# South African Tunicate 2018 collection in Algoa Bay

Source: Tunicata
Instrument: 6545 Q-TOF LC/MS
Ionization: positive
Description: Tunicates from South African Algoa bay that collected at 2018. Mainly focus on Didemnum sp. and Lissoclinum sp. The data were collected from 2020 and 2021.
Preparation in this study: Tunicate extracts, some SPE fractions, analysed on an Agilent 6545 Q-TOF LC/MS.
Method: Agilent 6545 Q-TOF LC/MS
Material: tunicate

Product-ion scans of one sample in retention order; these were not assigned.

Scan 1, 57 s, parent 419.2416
>60%: 233.0623, 57.0709, 170.1083, 229.0325, 154.0760, 384.9855
25-60%: 69.9831, 133.9796, 161.1216, 224.9264, 316.0974, 91.0534
5-25%: 207.1016
<5%: 187.0992

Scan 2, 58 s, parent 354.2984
>60%: 354.2978
<5%: 73.0274, 241.8819, 227.2545, 295.2283, 89.0586, 111.0402, 301.2155, 199.1485, 143.0686, 339.1909, 275.1102, 155.0684, 337.3055, 262.8445, 328.9338, 298.1886, 168.1470, 86.0960, 275.1354, 212.1210, 336.1942, 283.8565, 289.8039, 338.1674, 336.8629, 93.0676, 351.8567, 187.1481

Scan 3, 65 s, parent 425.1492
>60%: 425.1481
5-25%: 100.1123, 329.2109
<5%: 198.0869, 165.9198, 109.0258, 339.8363, 359.2174, 329.0154, 316.1462, 129.0677, 383.9939, 310.1842, 250.0845, 367.1626, 391.7991, 360.1574, 410.1653, 356.8416, 285.2445

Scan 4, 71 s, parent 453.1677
>60%: 104.1058, 89.0596, 283.2824, 85.0995, 168.0798
25-60%: 174.1262, 243.9888, 184.0721, 414.1861, 296.8407, 262.1423, 255.9810, 111.0115, 71.0843, 437.2604, 322.2733, 177.0306
5-25%: 168.1014, 194.0184, 385.1659, 319.1754, 219.1173, 309.1105, 262.1729

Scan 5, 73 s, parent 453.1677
>60%: 453.1680
<5%: 219.0863, 104.1045, 119.0859, 195.1200, 371.7822, 133.0869, 103.0393

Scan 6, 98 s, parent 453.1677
>60%: 453.1672
5-25%: 89.0582
<5%: 385.1335, 358.2016, 316.8297, 114.0904, 179.1036, 161.0940, 352.0868, 435.1419, 254.8128, 87.0435, 398.3259, 414.2396, 71.0861

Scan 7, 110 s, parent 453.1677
>60%: 88.0455, 85.0995, 258.8476, 84.9111
25-60%: 399.1284, 187.9440, 62.9787, 367.7949, 310.3063, 267.1333
5-25%: 218.8102, 306.8187, 172.8660, 275.8388, 231.9649, 83.0890
<5%: 267.0341

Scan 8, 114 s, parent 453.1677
>60%: 302.1425, 90.9774, 436.3749, 177.1098, 294.1819, 130.0850, 335.1473, 435.3863, 89.0612, 57.0686
25-60%: 229.9307, 397.1676, 340.8891, 117.0906, 184.0731
5-25%: 308.9955, 169.0698, 413.1433, 167.0044, 266.9717, 320.8235, 406.9750
<5%: 405.8023

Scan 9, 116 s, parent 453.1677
>60%: 311.2024, 119.0688, 453.1657, 119.0844, 211.0833, 59.0477
25-60%: 86.1031, 321.1368, 89.0596, 85.1001, 435.3294, 350.9984, 391.2081, 236.2334
5-25%: 435.4010, 223.1330, 389.1483, 191.8707

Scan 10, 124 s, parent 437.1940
>60%: 327.2175, 106.0636, 95.0839, 183.0811
25-60%: 251.1733, 61.0286, 215.8488, 143.0834, 303.1171, 295.1365, 377.1025, 99.0472
5-25%: 265.0740, 313.2064, 81.0708, 57.0708, 310.9306, 397.2101, 310.3100

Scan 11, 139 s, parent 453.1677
>60%: 161.1301, 226.1699, 73.0658, 67.0545, 203.8056, 73.0274
25-60%: 206.9721, 71.0842, 196.9766, 199.9777
5-25%: 120.9533, 169.1038, 206.9879, 226.2009

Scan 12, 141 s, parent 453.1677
>60%: 57.0684, 255.1036
25-60%: 183.1194, 109.1016, 230.8028, 127.0064
5-25%: 163.0183, 328.2755, 188.9969, 157.9080, 327.1335

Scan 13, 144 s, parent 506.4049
>60%: 506.4052
25-60%: 104.1060
5-25%: 132.1018
<5%: 429.1682, 238.1145, 290.2685, 461.1553, 282.9204, 395.1629, 465.1527, 475.0396, 312.3213, 465.7508, 386.7530, 320.2625, 373.1722, 470.4128, 358.1883, 461.7772

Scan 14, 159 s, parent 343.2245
>60%: 141.0709, 140.9155, 270.1095, 182.1018, 209.1318, 221.1340
25-60%: 153.0690, 80.0621, 118.0882, 200.1521
5-25%: 70.0645, 96.9936, 167.9538

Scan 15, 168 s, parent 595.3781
>60%: 151.0757, 89.0587, 57.0702, 236.1496, 69.0689, 137.0940, 125.0617, 160.0824, 517.2201, 157.1008, 234.1410, 203.1408, 258.1348, 159.0808, 142.0778, 207.1352, 85.0657, 188.1201, 119.0843
25-60%: 146.1027, 229.1219, 197.0939, 91.0537, 139.0710, 194.1059, 196.1259, 186.1400, 263.1754, 107.0851, 221.1327, 187.1102, 494.2292, 166.0748, 170.1093, 163.1113, 262.1345

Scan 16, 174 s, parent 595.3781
>60%: 595.3782
25-60%: 503.3138
5-25%: 221.1541, 517.2271, 330.1578, 517.2807, 299.1624, 127.1109, 246.1434, 235.1115, 437.2676, 504.3208, 133.0838, 70.0358, 59.0488, 552.1351, 496.2852, 346.1867, 551.7279, 236.1545, 151.0730, 199.0697, 237.1597, 124.0849, 288.2000, 279.1680, 219.1340, 184.0762, 361.1880, 483.2179, 159.0791, 311.1792, 97.0622, 156.0918, 55.0530, 538.0603

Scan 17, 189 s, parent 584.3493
>60%: 207.0730, 312.0984, 584.3486, 311.0909
25-60%: 149.0674, 150.0744, 265.1026, 278.1121
5-25%: 89.0593, 175.0698, 92.0462, 245.0204, 292.0724, 253.0562, 313.0946, 310.0835, 279.1113, 208.0750, 221.0913, 152.0806, 526.2877, 279.0182, 314.0929, 195.0919, 266.0930, 181.0723, 452.2321, 199.1136, 160.0191, 267.0740, 226.0494
<5%: 293.0798, 189.0643, 437.7328, 209.0702, 337.2404

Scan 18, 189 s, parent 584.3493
>60%: 207.0743, 149.0679
25-60%: 150.0762
5-25%: 150.0903, 211.0420, 208.0705, 151.0797, 265.1029, 212.0319, 121.1026, 278.0563, 180.0576, 213.0411, 209.0894, 166.0475, 255.0765
<5%: 195.0808, 302.9835, 278.1107, 313.1013, 70.0644, 279.1216

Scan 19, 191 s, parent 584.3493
>60%: 207.0732
25-60%: 149.0681
5-25%: 89.0584, 150.0753, 278.1122, 252.0791, 253.0602, 526.2906, 311.0914, 209.0920, 344.9941, 208.0759, 292.0756, 284.1023, 167.0494, 312.0968, 265.1040
<5%: 103.0767, 56.0569, 254.0665

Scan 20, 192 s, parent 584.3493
>60%: 584.3492
<5%: 207.0758, 569.4255, 551.3074, 534.7697, 569.2534, 459.0033, 529.2684, 312.0981, 483.1940, 337.3364, 415.2456, 188.0999, 470.8351, 99.1199, 85.0994, 441.0901, 286.0315, 221.1339, 503.3710, 354.3186, 311.0881, 504.8690, 280.8772, 452.1280

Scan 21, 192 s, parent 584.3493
>60%: 312.0984, 311.0905, 584.3480, 278.1108, 207.0747, 265.1037
25-60%: 150.0772, 89.0590, 292.0702, 195.1161, 184.0705, 85.0999
5-25%: 313.0970, 70.0734, 92.0471, 237.0059, 99.9877, 253.0589, 403.1128, 246.0479, 314.1017, 280.1148, 149.0625, 504.2311, 255.0750, 447.0225, 463.2416, 237.0770, 553.2795, 212.0363, 83.0318, 153.0393, 266.1085, 221.0882, 481.2508, 311.0577

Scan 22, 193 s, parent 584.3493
>60%: 584.3496
5-25%: 174.1356, 312.1011
<5%: 354.2177, 493.2637, 152.1055, 104.0413, 245.2332, 542.3814, 150.0774, 365.2997, 312.2935, 207.0745, 124.9979, 219.0668, 73.0627, 133.0868, 538.6870, 247.1630, 311.0943, 208.0737, 104.1078, 415.2462

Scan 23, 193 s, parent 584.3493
>60%: 584.3476, 265.1011, 312.0993
25-60%: 278.1121, 310.0798, 311.0909, 149.0693, 199.1453
5-25%: 124.9984, 133.0836, 207.0736, 137.1304, 85.0997, 255.0716, 294.0877, 71.0837, 188.1437, 278.0580, 254.0771, 188.0208, 98.9860, 184.0680, 150.1030, 511.0412, 136.1189, 208.0735, 356.2382, 498.1687, 330.9503
<5%: 279.1156, 507.7229, 442.3420, 292.0693, 315.1280, 314.1109, 311.7320

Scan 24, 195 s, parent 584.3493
>60%: 584.3497
5-25%: 184.0713, 133.0844, 85.1017, 491.3542, 89.0629
<5%: 568.2959, 538.2778, 540.2127, 545.2825, 312.0943, 566.3640, 499.0465, 471.0228, 355.1697, 311.0943, 570.4351, 221.1293, 502.2433, 543.1206, 287.2554

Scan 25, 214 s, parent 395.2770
>60%: 69.0709, 140.9169, 57.0683, 85.0996
25-60%: 234.8526, 164.1164, 161.0810
5-25%: 155.8951, 259.2018, 229.0651, 112.9939, 107.0840

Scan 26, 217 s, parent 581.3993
>60%: 121.1013, 157.1008, 207.1164, 57.0703, 91.0539, 67.0536, 247.1440, 133.0994, 105.0691, 151.0752, 171.1141, 147.0818
25-60%: 93.0681, 69.0702, 253.1583, 448.7465, 107.0854, 221.1509, 142.0738, 201.0909, 128.0558, 106.0727, 244.1468, 233.1269, 153.0897, 55.0544, 357.2167, 89.0572, 109.1006, 249.1272, 214.1623, 109.0665, 165.0918, 78.0406, 370.2244, 251.1411

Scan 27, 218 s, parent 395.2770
>60%: 312.0953, 80.9997, 56.9637, 72.0806
25-60%: 71.0841, 243.0937, 84.9605
5-25%: 159.0496, 177.7892, 115.0127, 166.0627

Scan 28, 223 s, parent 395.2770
>60%: 239.1294, 102.9411, 95.0756, 124.9903, 262.8588, 67.0532
25-60%: 302.9815, 57.0341, 119.0842, 296.2054, 178.1601, 91.0531, 97.0134
5-25%: 155.0824, 199.0989, 224.1359, 199.9089, 187.1088, 239.1598
<5%: 97.0756

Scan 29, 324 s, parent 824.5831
>60%: 824.5816, 182.1539
5-25%: 496.3482, 697.1174, 183.1575
<5%: 265.1752, 766.5581, 71.0861, 642.4125, 187.0533, 487.0786, 719.9630, 575.9254, 731.4393, 383.1802, 689.3093, 780.4474, 295.2970, 763.4675, 790.3403

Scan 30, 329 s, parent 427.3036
>60%: 427.3029
<5%: 203.0333, 184.0723, 381.3903, 371.1758, 133.0869, 296.1218, 304.2346, 347.2587, 195.0603, 99.1148, 347.1553, 103.0370, 149.1339, 370.1509, 297.2783, 325.3232, 69.0677, 302.2895, 301.2859, 420.3023, 341.7047, 380.3893, 181.1589

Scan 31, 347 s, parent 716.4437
>60%: 716.4464, 388.2041
5-25%: 184.0738, 328.1349, 604.3998, 390.1986, 389.2056, 329.1617, 660.4196, 265.0739, 391.2032, 703.2867, 71.0862
<5%: 698.4747, 711.4809, 216.1353, 513.9294, 487.2243, 177.1089, 357.0478, 259.1721, 535.4172, 699.4672, 450.1794, 390.2679, 658.9620, 217.1370, 672.3026, 655.8815, 249.0244, 577.4432

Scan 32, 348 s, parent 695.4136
>60%: 695.4142
<5%: 184.0752, 679.4062, 133.0848, 89.0596, 86.0974, 71.0865, 593.4366, 59.0464, 397.2389, 210.1161, 221.1358, 212.1479, 167.1046, 597.3284, 185.0788, 339.3102, 515.3237, 468.8168, 267.1685, 418.1827, 679.4487, 273.1598, 639.3228, 678.3176, 409.9809, 561.2620, 292.2293

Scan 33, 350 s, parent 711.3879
>60%: 711.3871
5-25%: 184.0721, 124.9988, 629.4876, 602.3723, 126.0198, 221.1388
<5%: 575.2772, 609.4143, 573.4479, 402.1783, 638.4011, 423.9836, 150.0902, 695.5203, 304.1827, 442.1848, 576.2944, 86.0932, 653.3792, 635.3689, 325.1754, 652.5741, 177.1134, 655.3010, 696.4832, 293.2287, 429.3158, 429.2748, 168.0704

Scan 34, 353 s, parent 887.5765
>60%: 166.0719, 364.2610, 722.5109
25-60%: 887.5793, 723.5183, 388.3065
5-25%: 724.5217, 359.2594, 581.4935, 433.4732, 399.4159, 725.5029, 107.0249, 389.3078, 785.3827, 753.4973, 351.1987, 752.4781, 872.5312, 534.2593, 207.1171, 407.1678, 661.0875, 632.1763, 520.5028, 752.4329, 360.2567
<5%: 86.0971, 482.2735, 861.9525, 704.4587, 829.4326, 167.0763, 776.2094, 723.4261, 848.1382

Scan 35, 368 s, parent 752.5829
>60%: 752.5836, 182.1539
25-60%: 184.0735
5-25%: 133.0857, 281.2458
<5%: 166.0904, 483.1838, 657.3667, 126.0900, 213.1208, 635.0020, 473.1870, 722.5212, 83.0841, 365.3068, 265.1638, 185.0770, 498.3615, 571.4562, 370.3047, 737.4111, 697.3956, 688.4984, 734.4407, 614.7779, 74.8919, 693.4834, 163.0965, 497.3408, 716.5912, 183.1530, 690.4454, 569.7047, 749.3284

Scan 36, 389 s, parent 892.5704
>60%: 892.5699, 184.0732
<5%: 837.4677, 60.0805, 125.0001, 548.2334, 185.0779, 825.5117

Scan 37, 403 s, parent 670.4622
>60%: 670.4597
25-60%: 184.0735, 388.2028
5-25%: 389.2048, 390.2011, 185.0792
<5%: 569.4137, 654.6102, 636.5966, 95.0868, 215.1244, 391.2016, 216.1397, 392.2113, 418.1511, 651.9696, 104.1057, 385.2727, 655.6021, 573.3459, 559.4392, 119.0830, 86.0963, 342.2570, 571.4232, 225.1631, 502.7475, 282.2815, 618.5765, 372.3470, 247.1249, 292.1075, 389.1665, 371.1829, 100.1120, 197.0769

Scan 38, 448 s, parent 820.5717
>60%: 820.5715, 184.0736
<5%: 185.0773, 86.0967, 186.0757, 637.5154, 60.0808, 638.5235, 124.9988

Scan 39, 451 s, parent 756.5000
>60%: 184.0731
5-25%: 756.4995, 185.0768
<5%: 86.0961

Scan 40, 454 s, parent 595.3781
>60%: 313.2746, 314.2780, 57.0697, 579.3809, 183.1163, 595.3754, 81.0688
25-60%: 91.0538, 303.1719, 291.1735, 267.2097, 249.1654, 93.0690, 135.0788, 493.3059, 245.1528, 111.0795, 297.2791, 71.0840, 94.0720, 235.1467, 147.1182, 173.0947, 110.1034, 417.2717, 263.1652, 324.2687, 151.1117, 329.1862, 299.1619, 389.2048, 136.0826, 95.0862, 109.1011, 160.0928, 388.2346
